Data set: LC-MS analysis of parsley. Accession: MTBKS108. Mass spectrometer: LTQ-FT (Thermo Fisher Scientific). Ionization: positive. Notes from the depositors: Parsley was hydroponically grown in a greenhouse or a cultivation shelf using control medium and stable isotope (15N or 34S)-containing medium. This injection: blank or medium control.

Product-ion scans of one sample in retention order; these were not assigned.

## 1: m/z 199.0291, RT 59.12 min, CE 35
M/Z                   relative abundance
===========================================
157.9289              100
97.0825               29
83.0750               25
107.0661              21
121.0719              16
81.0594               16
93.0069               15
68.9515               15
95.0589               14
100.1094              13

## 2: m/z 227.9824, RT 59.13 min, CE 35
M/Z                   relative abundance
===========================================
186.9692              100
210.2004              5

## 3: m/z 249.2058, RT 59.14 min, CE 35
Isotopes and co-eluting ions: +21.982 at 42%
M/Z                   relative abundance
===========================================
173.0039              100
115.0081              27
231.0974              18
116.9485              16
175.0186              9
208.0246              8
100.9659              6
133.0897              5

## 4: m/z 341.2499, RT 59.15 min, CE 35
M/Z                   relative abundance
===========================================
323.3561              100
247.1982              5
305.3094              5
299.6803              4
135.0204              4

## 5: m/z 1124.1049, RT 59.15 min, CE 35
M/Z                   relative abundance
===========================================
1082.5774             100
1106.8501             66
991.2750              54
992.3335              26
892.2312              25
1114.8275             25
779.0533              24
767.1482              22
1010.2609             19
1049.6857             14

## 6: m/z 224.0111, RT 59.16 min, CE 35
M/Z                   relative abundance
===========================================
182.9585              100
207.0520              18
208.0702              15
200.9109              6
152.1479              6
206.1448              5
204.9050              5

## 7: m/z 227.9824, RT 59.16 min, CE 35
M/Z                   relative abundance
===========================================
186.8873              100
210.2276              6

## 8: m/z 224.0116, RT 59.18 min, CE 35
M/Z                   relative abundance
===========================================
182.9300              100
207.0950              25
208.0058              18
152.9711              6
152.0312              5

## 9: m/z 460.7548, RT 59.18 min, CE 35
M/Z                   relative abundance
===========================================
442.4304              100
419.1403              60
310.3448              28
425.1256              26
413.9724              20
315.2927              18
452.4026              18
435.9129              18
393.9264              16
391.6702              15

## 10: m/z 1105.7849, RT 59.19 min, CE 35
M/Z                   relative abundance
===========================================
1063.6787             100
1006.5315             59
1085.3943             41
1059.9045             41
1067.0013             7

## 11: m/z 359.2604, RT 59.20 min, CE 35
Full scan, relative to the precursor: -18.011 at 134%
M/Z                   relative abundance
===========================================
341.3033              100
323.2746              28
313.2579              12
295.2527              6
318.2781              5
202.0686              5
255.2493              5
282.9528              5

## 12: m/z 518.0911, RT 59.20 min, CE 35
M/Z                   relative abundance
===========================================
500.3633              100
499.4304              54
482.8961              53
502.4871              47
474.0747              32
501.1960              30
307.2617              30
508.8126              26
458.4321              26
379.2109              23

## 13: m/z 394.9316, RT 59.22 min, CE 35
M/Z                   relative abundance
===========================================
377.3698              100
376.3319              46
335.3918              8
271.2433              6
383.3154              6
348.3752              6
358.8026              5
307.3513              4
353.2127              4
155.0587              4

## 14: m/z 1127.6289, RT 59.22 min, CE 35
M/Z                   relative abundance
===========================================
1109.6316             100
926.6119              50
1026.8959             49
1034.0303             40
1083.5718             39
954.4550              36
1073.3853             21
1108.5585             18
996.9929              12

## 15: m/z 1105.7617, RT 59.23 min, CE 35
M/Z                   relative abundance
===========================================
1018.0187             100
1011.8060             83
1098.6313             70
998.5188              49
1062.3613             19

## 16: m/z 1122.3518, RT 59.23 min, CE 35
M/Z                   relative abundance
===========================================
990.1339              100
890.2230              45
878.2296              40
991.2231              23
778.0160              22
766.0411              14
879.4930              11
891.0837              9
554.1736              8
566.3889              8

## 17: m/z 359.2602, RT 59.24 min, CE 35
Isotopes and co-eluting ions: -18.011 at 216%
M/Z                   relative abundance
===========================================
341.2996              100
323.1929              15
317.9650              13
315.2314              7
313.1774              6
331.2838              5
296.2310              4

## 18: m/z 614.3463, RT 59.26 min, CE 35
M/Z                   relative abundance
===========================================
596.4363              100
567.6560              100
554.9544              52
568.3851              51
595.3236              49
605.7375              43
591.0496              34
493.3848              33
522.2724              28
524.1101              26

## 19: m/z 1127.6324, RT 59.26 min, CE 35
M/Z                   relative abundance
===========================================
1099.9891             100
1067.9744             46
1110.1929             30
1064.8086             28

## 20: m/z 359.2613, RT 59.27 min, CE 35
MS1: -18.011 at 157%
M/Z                   relative abundance
===========================================
341.3294              100
323.1775              22
300.1968              6
318.0638              6
314.8411              5
254.9775              5
312.7422              4

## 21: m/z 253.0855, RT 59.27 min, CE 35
M/Z                   relative abundance
===========================================
235.0928              100
151.1496              43
234.2960              36
197.2505              33
225.1879              31
211.9140              24
195.2323              23
207.0655              14
174.9892              12
152.1063              12

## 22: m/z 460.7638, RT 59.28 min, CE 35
M/Z                   relative abundance
===========================================
442.3298              100
419.2297              82
443.3966              56
414.4622              37
310.3237              36
396.6752              20
436.8480              15
256.9594              14
398.3191              13
401.2961              13

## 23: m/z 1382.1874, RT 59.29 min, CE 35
M/Z                   relative abundance
===========================================
1242.1283             100
1363.3326             58
1321.1819             45
1359.9143             26

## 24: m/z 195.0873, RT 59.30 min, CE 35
M/Z                   relative abundance
===========================================
138.0095              100
177.0829              20
153.8866              11
89.0198               10
132.9623              8
135.0060              6
151.0538              5

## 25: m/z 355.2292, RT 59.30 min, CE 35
M/Z                   relative abundance
===========================================
337.3925              100
336.4058              45
313.8734              36
313.2247              7

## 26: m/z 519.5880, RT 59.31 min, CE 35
M/Z                   relative abundance
===========================================
501.1879              100
476.8029              39
502.1340              38
512.6000              23
477.6587              18
482.4553              14
473.3705              13
414.6829              10
502.8581              9
269.1479              8

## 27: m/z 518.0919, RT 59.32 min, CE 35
M/Z                   relative abundance
===========================================
499.5182              100
456.0220              52
492.9977              33
271.1042              30
356.3317              26
511.7832              25
341.3105              23
489.3032              19
477.3233              17
324.2834              17

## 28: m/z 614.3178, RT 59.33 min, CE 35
M/Z                   relative abundance
===========================================
596.2173              100
597.3514              43
569.8265              35
578.9330              30
506.2614              30
524.2663              29
587.8915              27
555.6272              20
605.0463              20
594.1037              19

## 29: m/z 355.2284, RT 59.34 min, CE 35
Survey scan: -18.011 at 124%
M/Z                   relative abundance
===========================================
337.3616              100
313.8763              47
319.3484              8

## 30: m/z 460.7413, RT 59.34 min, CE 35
M/Z                   relative abundance
===========================================
442.2444              100
443.3765              96
419.2468              39
414.0352              31
401.3177              21
415.0847              19
309.2742              18
310.3246              14
419.9379              13
327.2863              10

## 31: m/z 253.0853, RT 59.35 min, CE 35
M/Z                   relative abundance
===========================================
235.0859              100
151.0542              56
175.0795              25
195.0599              23
225.2648              22
207.0635              17
232.1062              15
238.2639              12
216.7556              12
212.1521              11

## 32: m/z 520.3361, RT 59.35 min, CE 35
M/Z                   relative abundance
===========================================
503.3045              100
502.1770              94
476.2304              41
477.0806              35
474.4155              28
501.5460              27
420.4020              21
466.2074              21
484.6572              20
497.0960              18

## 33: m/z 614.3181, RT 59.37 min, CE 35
M/Z                   relative abundance
===========================================
568.6526              100
595.2373              91
575.2389              74
596.6278              66
508.7344              66
410.1234              62
593.0896              59
567.9355              58
606.1490              51
588.7021              49

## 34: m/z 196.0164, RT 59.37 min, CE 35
M/Z                   relative abundance
===========================================
154.9428              100
137.9989              96
139.0308              19
177.0256              12
152.0901              10
178.0310              8
109.9546              6

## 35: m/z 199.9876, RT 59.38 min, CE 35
M/Z                   relative abundance
===========================================
158.8821              100
183.1189              5

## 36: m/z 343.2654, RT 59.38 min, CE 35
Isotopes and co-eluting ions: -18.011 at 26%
M/Z                   relative abundance
===========================================
325.3276              100
307.3076              7

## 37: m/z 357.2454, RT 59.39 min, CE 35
M/Z                   relative abundance
===========================================
339.3181              100
321.3425              11
315.8135              10

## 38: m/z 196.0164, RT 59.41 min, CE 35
M/Z                   relative abundance
===========================================
138.0644              100
154.9023              80
139.0776              13
184.0210              9
177.1768              7
163.0036              5
178.1494              5
136.9544              5
180.1174              5
124.0154              5

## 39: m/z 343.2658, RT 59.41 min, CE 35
M/Z                   relative abundance
===========================================
325.3239              100
324.3276              17
315.3461              6
307.1406              6

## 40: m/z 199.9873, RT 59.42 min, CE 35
M/Z                   relative abundance
===========================================
158.8370              100

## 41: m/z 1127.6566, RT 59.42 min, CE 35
M/Z                   relative abundance
===========================================
1100.2996             100
1110.2604             88
1080.7648             59

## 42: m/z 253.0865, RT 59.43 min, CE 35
M/Z                   relative abundance
===========================================
235.1525              100
150.9719              34
217.2614              27
207.0514              23
174.8564              22
232.2711              19
197.1465              17
209.0808              16
212.1381              16
238.0444              14

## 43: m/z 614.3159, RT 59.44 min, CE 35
M/Z                   relative abundance
===========================================
595.4640              100
553.9336              62
596.9889              52
402.8962              41
287.3162              31
600.4833              30
494.9413              28
572.8375              26
514.5817              25
568.3916              23

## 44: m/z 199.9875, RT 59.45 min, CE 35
M/Z                   relative abundance
===========================================
158.8221              100

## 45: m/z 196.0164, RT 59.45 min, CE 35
M/Z                   relative abundance
===========================================
154.9166              100
137.9867              83
139.0934              18
178.1598              14
152.0464              12
184.1856              12
133.0334              6

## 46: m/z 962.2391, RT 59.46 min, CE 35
M/Z                   relative abundance
===========================================
753.1374              100
591.8484              74
837.3432              33
915.5699              26
953.4248              17
944.9709              17

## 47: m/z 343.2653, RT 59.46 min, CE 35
M/Z                   relative abundance
===========================================
325.2890              100
314.3549              29

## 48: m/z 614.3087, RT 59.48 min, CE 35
M/Z                   relative abundance
===========================================
596.0476              100
495.2402              32
567.6287              28
573.1040              23
597.1363              22
515.7260              13
345.2703              11
583.0344              10
342.3929              10
581.6913              9

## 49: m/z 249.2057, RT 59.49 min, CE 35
M/Z                   relative abundance
===========================================
173.1660              100
114.9287              33
231.1688              19
116.9946              13
208.1754              10
174.9644              7
193.1786              7

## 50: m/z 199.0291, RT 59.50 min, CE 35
M/Z                   relative abundance
===========================================
158.0019              100
83.0015               37
97.0712               34
107.0329              23
68.9566               20
121.0337              18
80.9816               18
95.0800               18
100.0716              15
93.0170               15

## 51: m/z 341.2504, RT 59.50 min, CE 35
M/Z                   relative abundance
===========================================
323.2545              100
135.0944              5
305.3051              4

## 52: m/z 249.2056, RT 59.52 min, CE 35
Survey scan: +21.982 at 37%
M/Z                   relative abundance
===========================================
172.9387              100
114.8918              30
116.8891              14
208.0788              12
175.0796              7
193.1612              5

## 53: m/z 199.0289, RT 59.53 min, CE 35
M/Z                   relative abundance
===========================================
158.0301              100
83.0037               27
96.9849               25
107.0474              17
80.9964               16
69.0649               15
95.0501               15
121.0993              13
93.0423               13
111.0628              13

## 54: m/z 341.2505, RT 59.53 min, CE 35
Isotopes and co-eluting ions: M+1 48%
M/Z                   relative abundance
===========================================
323.2545              100
247.2861              7
312.3348              5
135.1370              4
305.3546              4

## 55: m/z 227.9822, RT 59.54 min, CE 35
M/Z                   relative abundance
===========================================
186.9489              100
209.9672              15

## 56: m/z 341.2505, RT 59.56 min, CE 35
M/Z                   relative abundance
===========================================
323.2161              100
312.3749              9

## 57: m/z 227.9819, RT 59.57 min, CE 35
M/Z                   relative abundance
===========================================
186.8922              100
209.9444              7

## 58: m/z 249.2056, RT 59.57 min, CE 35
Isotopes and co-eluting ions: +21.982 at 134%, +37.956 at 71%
M/Z                   relative abundance
===========================================
173.0681              100
114.9961              29
231.1284              23
117.0695              16
175.0210              10
207.9201              10
207.1671              5

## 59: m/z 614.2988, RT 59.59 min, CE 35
M/Z                   relative abundance
===========================================
596.2733              100
597.4064              56
601.4234              43
568.2044              40
268.3256              23
590.6122              22
586.7717              22
570.3478              21
251.2376              17
582.6854              17

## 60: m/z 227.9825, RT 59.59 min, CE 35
M/Z                   relative abundance
===========================================
186.9278              100
210.1085              5

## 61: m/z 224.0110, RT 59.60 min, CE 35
M/Z                   relative abundance
===========================================
182.9880              100
207.0265              18
208.1654              14
200.8345              6
153.0913              5

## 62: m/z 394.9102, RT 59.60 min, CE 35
M/Z                   relative abundance
===========================================
377.2945              100
376.2112              48
353.8972              17
385.9646              14
353.0829              12
341.2119              11
368.3466              10
338.0013              8
359.0765              7
211.1700              7

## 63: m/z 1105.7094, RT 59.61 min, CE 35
M/Z                   relative abundance
===========================================
1087.6860             100
1064.5105             51
825.8976              35
827.4698              27
1036.0996             14
1091.2111             14
1085.8115             13

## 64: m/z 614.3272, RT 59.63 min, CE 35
M/Z                   relative abundance
===========================================
596.3099              100
595.3166              41
575.6545              30
567.9009              24
573.1437              18
357.9103              17
458.8036              16
570.6244              16
505.4087              15
542.2144              15

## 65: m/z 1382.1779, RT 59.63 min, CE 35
M/Z                   relative abundance
===========================================
1337.4742             100
1237.0068             65
1357.6880             11

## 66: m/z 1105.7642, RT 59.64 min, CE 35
M/Z                   relative abundance
===========================================
1055.8379             100
1036.8622             75
1086.1044             63
983.9995              37
1080.7926             32

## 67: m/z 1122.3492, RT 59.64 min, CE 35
M/Z                   relative abundance
===========================================
990.2208              100
878.0864              29
991.2908              17
890.2418              17
778.1130              16
790.2747              10
678.2718              6
785.1714              5
766.2696              4

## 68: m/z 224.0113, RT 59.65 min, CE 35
M/Z                   relative abundance
===========================================
182.8457              100
208.0161              23
207.0735              23
205.2115              12
152.1321              9
153.1547              7
200.8566              5
206.2065              4

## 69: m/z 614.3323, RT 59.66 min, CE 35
M/Z                   relative abundance
===========================================
595.7631              100
567.6901              64
572.9672              51
594.1765              45
309.2880              41
296.3136              36
578.2216              35
596.9628              30
580.3089              30
404.1558              27

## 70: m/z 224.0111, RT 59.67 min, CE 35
M/Z                   relative abundance
===========================================
182.9932              100
207.0642              22
207.9973              17
153.0491              10
206.1082              8
200.8321              8
152.0486              6
205.1640              5

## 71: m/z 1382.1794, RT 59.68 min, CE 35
M/Z                   relative abundance
===========================================
1339.5425             100
1366.9635             92

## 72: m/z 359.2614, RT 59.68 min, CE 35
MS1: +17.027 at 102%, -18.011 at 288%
M/Z                   relative abundance
===========================================
341.3466              100
323.2630              20
317.9144              15
251.2750              11
339.3312              6
271.2417              6
330.9766              5
163.0399              5
229.2576              4

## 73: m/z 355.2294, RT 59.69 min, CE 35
M/Z                   relative abundance
===========================================
337.2942              100
314.0029              49
297.1539              7
319.3158              5
331.7004              5
267.2366              5
313.3728              4

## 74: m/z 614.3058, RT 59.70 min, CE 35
M/Z                   relative abundance
===========================================
595.7165              100
531.7991              74
582.2676              63
596.4353              57
567.8005              45
569.1233              40
572.7885              36
597.0572              33
549.8030              33
602.7820              32

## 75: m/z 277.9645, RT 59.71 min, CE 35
M/Z                   relative abundance
===========================================
235.1336              100
237.0149              99
231.1087              26
259.0843              24
260.1756              23
161.1973              17
234.2328              10
241.0179              9
242.1899              8
257.0386              7

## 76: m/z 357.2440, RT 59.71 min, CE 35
M/Z                   relative abundance
===========================================
339.2800              100
338.4017              38
321.3789              10
315.9894              10
340.2889              4

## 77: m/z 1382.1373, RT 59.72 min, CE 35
M/Z                   relative abundance
===========================================
1382.1265             100
1279.1736             87
1309.4142             85
1379.2115             62

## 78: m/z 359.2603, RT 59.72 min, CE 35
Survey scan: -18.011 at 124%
M/Z                   relative abundance
===========================================
341.2823              100
340.4123              67
323.1707              11
313.2186              11
317.8713              9
296.2864              8

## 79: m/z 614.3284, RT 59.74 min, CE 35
M/Z                   relative abundance
===========================================
596.0237              100
594.5298              56
556.1877              46
586.8036              42
571.2548              39
590.8281              38
597.4097              36
567.8248              32
592.0498              30
464.4084              24

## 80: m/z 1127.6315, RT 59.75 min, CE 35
M/Z                   relative abundance
===========================================
974.7233              100
976.6902              83
958.5258              74
907.6295              43
856.4536              35
1091.8604             31

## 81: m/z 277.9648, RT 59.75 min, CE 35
M/Z                   relative abundance
===========================================
235.2561              100
237.0464              90
259.1687              77
260.1443              48
231.0827              35
219.2324              26
249.1310              15
232.0550              15
241.2348              14
217.2431              9

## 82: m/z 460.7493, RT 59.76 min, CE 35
M/Z                   relative abundance
===========================================
442.3675              100
443.3414              36
419.1584              23
414.2200              11
415.1632              11
436.7378              11
397.3295              11
418.1253              9
209.1236              7
430.3918              7

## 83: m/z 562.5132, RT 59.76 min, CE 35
M/Z                   relative abundance
===========================================
544.7477              100
543.8358              81
534.6370              36
451.4088              32
520.6531              27
516.1425              27
553.3543              20
521.3193              20
536.2692              18
498.2435              16

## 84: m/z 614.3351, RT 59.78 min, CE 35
M/Z                   relative abundance
===========================================
596.4026              100
595.6712              84
479.2563              71
567.8990              66
383.2139              49
597.3577              48
559.4062              39
568.9644              36
362.3459              34
600.2661              32

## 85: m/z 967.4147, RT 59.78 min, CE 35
M/Z                   relative abundance
===========================================
949.0944              100
893.5954              41
906.2297              33
525.6197              28
892.6240              25
931.4371              22
923.0818              19
700.9594              12

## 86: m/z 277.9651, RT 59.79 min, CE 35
M/Z                   relative abundance
===========================================
237.0168              100
235.1855              73
260.0433              47
259.2552              37
236.2652              23
255.0426              23
231.0258              19
263.2001              10
200.9831              8
249.0120              7

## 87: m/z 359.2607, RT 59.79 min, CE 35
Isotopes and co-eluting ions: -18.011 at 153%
M/Z                   relative abundance
===========================================
341.3004              100
323.3976              15
312.6834              9
313.2980              8
318.0280              7
338.3604              5
285.1870              5
342.1794              5

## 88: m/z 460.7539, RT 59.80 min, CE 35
M/Z                   relative abundance
===========================================
419.1743              100
442.4036              88
443.2415              66
413.9631              26
309.8247              24
309.1249              17
397.4055              15
229.0248              11
418.2275              10
425.3982              10

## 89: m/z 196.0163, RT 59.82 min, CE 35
M/Z                   relative abundance
===========================================
137.9834              100
154.9843              95
139.0527              15
177.2055              13
184.1868              13
178.1269              12
133.0283              5
163.0818              4

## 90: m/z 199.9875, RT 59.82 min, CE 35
M/Z                   relative abundance
===========================================
158.9426              100

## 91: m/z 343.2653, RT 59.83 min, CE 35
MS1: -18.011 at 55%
M/Z                   relative abundance
===========================================
325.3340              100

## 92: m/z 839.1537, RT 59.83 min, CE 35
M/Z                   relative abundance
===========================================
821.5225              100
717.2903              78
796.1926              71
457.1182              58
803.3204              51
763.9916              44
301.9588              37
811.5757              36
776.7154              33
586.6959              27

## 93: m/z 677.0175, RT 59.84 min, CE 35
M/Z                   relative abundance
===========================================
658.4272              100
546.9710              49
640.8585              40
659.3509              32
642.4614              27
610.3119              21
546.2961              19
413.8989              19
635.5430              13
503.5688              11

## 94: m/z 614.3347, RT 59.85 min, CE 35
M/Z                   relative abundance
===========================================
595.5197              100
568.0380              52
596.4006              52
504.7238              49
569.6595              45
591.8834              36
478.0557              20
344.9049              20
325.3446              19
453.3880              17

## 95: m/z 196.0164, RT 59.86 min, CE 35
M/Z                   relative abundance
===========================================
154.9706              100
137.9536              87
184.2224              20
139.0702              13
151.0951              6
152.0161              5
178.1876              5
161.1304              5
177.1281              5

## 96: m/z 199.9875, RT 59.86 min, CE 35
M/Z                   relative abundance
===========================================
158.8952              100

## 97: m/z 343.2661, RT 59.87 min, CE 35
M/Z                   relative abundance
===========================================
325.3262              100
307.2289              4

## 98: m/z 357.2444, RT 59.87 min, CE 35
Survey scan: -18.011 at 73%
M/Z                   relative abundance
===========================================
339.3087              100
338.3711              42
321.3250              15
315.8806              11

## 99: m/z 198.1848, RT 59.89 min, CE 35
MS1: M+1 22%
M/Z                   relative abundance
===========================================
97.0326               100
83.0396               95
121.1071              64
107.0558              56
68.9644               55
81.0721               50
157.0075              49
93.0250               49
100.0659              45
95.1075               45

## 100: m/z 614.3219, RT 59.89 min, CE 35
M/Z                   relative abundance
===========================================
595.8155              100
464.3618              31
567.9540              26
596.6910              25
590.8605              19
599.6540              18
499.8987              18
581.7908              16
552.6518              15
544.7731              15

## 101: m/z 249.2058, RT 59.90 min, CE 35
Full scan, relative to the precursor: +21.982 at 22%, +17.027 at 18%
M/Z                   relative abundance
===========================================
172.9434              100
114.9867              29
231.1182              15
175.0188              11
116.9888              8
203.0752              7
208.0272              6
100.9204              6
191.1580              4
193.0282              4

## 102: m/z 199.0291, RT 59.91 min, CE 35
M/Z                   relative abundance
===========================================
157.9571              100
96.9927               31
83.0693               24
121.0420              17
106.9745              17
81.0245               14
68.9734               14
114.1221              13
95.0732               13
92.9906               12

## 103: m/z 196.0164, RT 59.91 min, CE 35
M/Z                   relative abundance
===========================================
154.9744              100
137.9817              93
138.9712              21
178.1317              11
177.0448              11
151.8425              9
151.1333              8
172.8814              7
186.9080              5
110.1109              5

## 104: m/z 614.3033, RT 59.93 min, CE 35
M/Z                   relative abundance
===========================================
596.1476              100
596.9609              51
595.3570              34
462.3253              24
568.1335              24
570.1158              22
262.3130              20
606.7704              20
573.1228              18
528.4241              17

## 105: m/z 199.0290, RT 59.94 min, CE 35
M/Z                   relative abundance
===========================================
157.9949              100
96.9294               33
83.0107               30
80.9928               19
121.0977              16
111.0880              16
107.0257              16
95.1016               15
93.0660               14
69.0252               14

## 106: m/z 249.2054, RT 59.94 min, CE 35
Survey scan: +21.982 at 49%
M/Z                   relative abundance
===========================================
173.0322              100
115.0118              28
231.0408              17
117.0305              13
174.8887              10
193.1165              7
208.0312              5

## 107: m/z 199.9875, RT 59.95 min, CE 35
M/Z                   relative abundance
===========================================
158.9374              100

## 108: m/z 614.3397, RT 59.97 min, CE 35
M/Z                   relative abundance
===========================================
595.3815              100
596.2593              78
567.9153              52
597.0485              51
606.1832              46
490.8726              38
528.7683              35
601.1251              34
603.5350              28
579.2358              23

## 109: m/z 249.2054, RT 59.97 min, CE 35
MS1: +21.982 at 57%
M/Z                   relative abundance
===========================================
172.9816              100
114.9846              31
231.0351              15
117.0258              11
175.0896              11
208.0517              9
191.0974              6
193.0906              6
203.2451              5
221.1888              4

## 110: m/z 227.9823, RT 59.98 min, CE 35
M/Z                   relative abundance
===========================================
186.9534              100
210.1046              7

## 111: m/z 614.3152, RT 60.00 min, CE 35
M/Z                   relative abundance
===========================================
596.2032              100
406.0171              20
578.4228              17
595.2589              17
486.6647              17
555.2515              17
303.8079              15
612.7266              15
599.9459              14
419.2380              12

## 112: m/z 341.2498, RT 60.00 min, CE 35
M/Z                   relative abundance
===========================================
323.3190              100
305.1966              7

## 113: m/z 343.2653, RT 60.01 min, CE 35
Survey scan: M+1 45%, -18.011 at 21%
M/Z                   relative abundance
===========================================
325.3253              100

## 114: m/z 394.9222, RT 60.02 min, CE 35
M/Z                   relative abundance
===========================================
377.3245              100
376.3717              38
353.7889              16
335.3329              10
295.2380              7
358.8337              6
378.6954              6
301.0534              5
158.9801              5
349.2363              4

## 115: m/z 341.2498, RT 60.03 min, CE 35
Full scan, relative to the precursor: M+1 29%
M/Z                   relative abundance
===========================================
322.7729              100
299.9528              32
247.1200              31
299.2434              25
121.1315              21
109.1110              19
217.1491              18
149.1638              16
134.9485              15
231.1195              15

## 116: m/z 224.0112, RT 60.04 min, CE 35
M/Z                   relative abundance
===========================================
182.8598              100
208.1125              24
207.0805              22
200.8580              8
153.1641              7
206.1145              5
209.0603              4

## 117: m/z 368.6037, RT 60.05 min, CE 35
M/Z                   relative abundance
===========================================
351.2507              100
350.2416              84
327.2786              27
344.7628              18
333.3971              13
322.9835              12
332.1852              11
309.2119              10
311.1001              10
323.9042              8

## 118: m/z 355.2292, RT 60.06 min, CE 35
M/Z                   relative abundance
===========================================
337.2451              100
313.9119              41
327.3939              24
336.2790              19
319.2386              6
267.0549              5
